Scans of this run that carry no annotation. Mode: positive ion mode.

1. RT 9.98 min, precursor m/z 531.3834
81.0678 7
102.9265 7
143.0670 7
150.9482 21
168.9587 10
171.1166 8
186.9673 12
206.9781 7
224.9814 10
226.9452 7
268.8630 7
271.8277 7
283.9699 7
314.3205 7
321.2671 10
330.9889 7
433.7610 7
447.2060 11
457.2024 9
475.2120 9
489.2202 8
531.3798 100

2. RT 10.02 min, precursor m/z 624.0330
393.9700 4
475.9929 3
477.9889 5
540.0062 12
558.0150 5
622.0289 100

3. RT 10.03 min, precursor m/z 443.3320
125.1038 7
126.0380 7
136.9200 9
137.9642 8
156.9576 8
242.0412 7
261.1351 9
275.9150 7
292.8655 7
306.8636 9
308.9625 10
312.1084 8
323.0710 7
323.9982 7
326.9028 8
330.2072 8
336.0190 7
374.2415 8
379.2169 7
380.1942 7
434.4412 8
443.3309 100

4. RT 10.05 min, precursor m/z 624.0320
393.9711 4
477.9894 6
540.0059 13
558.0135 5
622.0289 100

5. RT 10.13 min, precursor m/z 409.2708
91.9585 10
94.9900 16
112.9997 95
151.0169 10
161.1190 11
169.0256 100
170.9658 11
171.0230 9
193.9447 12
206.0259 9
214.9155 9
246.0302 10
303.8868 9
311.8802 9
320.1945 11
321.2281 10
324.0761 12
324.2385 10
333.0380 11
353.4331 10
369.7125 10
407.1810 9

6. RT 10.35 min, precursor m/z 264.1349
95.0840 14
97.0621 8
118.9179 15
124.9945 7
136.9278 22
138.9454 10
150.9438 100
154.9360 8
156.8878 11
157.0973 9
166.1109 9
168.9578 48
172.9605 8
176.1200 7
177.0536 8
186.9681 23
186.9984 8
192.9094 10
211.0061 7
224.9835 8
226.1454 9
261.8894 9

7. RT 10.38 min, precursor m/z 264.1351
93.0668 14
118.9208 25
123.0221 12
128.9617 11
131.0813 11
136.9310 15
140.8971 12
148.9004 14
150.9467 100
152.9862 11
156.8904 12
168.9582 59
174.9467 11
184.8736 10
186.9685 38
194.9854 14
199.0050 12
204.9845 13
206.9725 15
216.9069 14
259.0468 13
262.1729 12

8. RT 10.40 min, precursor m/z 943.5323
181.1125 15
318.9591 21
339.2957 24
341.3042 18
491.2391 39
492.2522 26
571.1996 25
585.2337 31
586.2227 17
603.2408 22
604.2445 21
659.2707 23
677.2831 23
678.2839 16
739.6522 16
895.4682 18
911.5067 16
912.5020 15
925.5076 23
926.5592 18
941.4916 27
943.5250 100

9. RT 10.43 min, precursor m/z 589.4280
100.9893 9
133.0872 10
150.9473 9
179.0080 11
242.9958 11
268.1227 9
288.0998 9
325.0002 9
337.0229 13
342.0618 9
387.1879 17
393.8186 9
428.9990 9
478.2354 10
482.0600 9
485.6805 11
489.1780 9
492.1859 11
509.2136 12
534.3425 9
586.0162 9
589.4248 100

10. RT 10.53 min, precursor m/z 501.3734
109.1021 12
117.9582 11
147.0096 10
150.9448 17
152.9393 12
248.9448 10
251.0184 13
260.9978 12
269.9833 11
278.9713 10
304.1224 10
306.1214 13
310.9140 16
328.3579 13
335.1984 12
366.0665 11
407.3371 10
430.7235 14
465.3533 13
477.2216 17
487.1945 11
501.3762 100

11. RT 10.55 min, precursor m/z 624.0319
393.9705 4
415.9731 3
477.9882 6
540.0054 15
558.0143 5
622.0284 100

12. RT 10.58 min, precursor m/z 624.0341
477.9888 4
540.0043 11
558.0162 4
622.0283 100
624.0309 3

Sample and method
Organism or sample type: Homo sapiens
Instrument: maXis
Material: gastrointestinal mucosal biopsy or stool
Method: aqueous extract, maXis
Project: Human dataset
Tags: Human, Gastrointestinal tract
Repository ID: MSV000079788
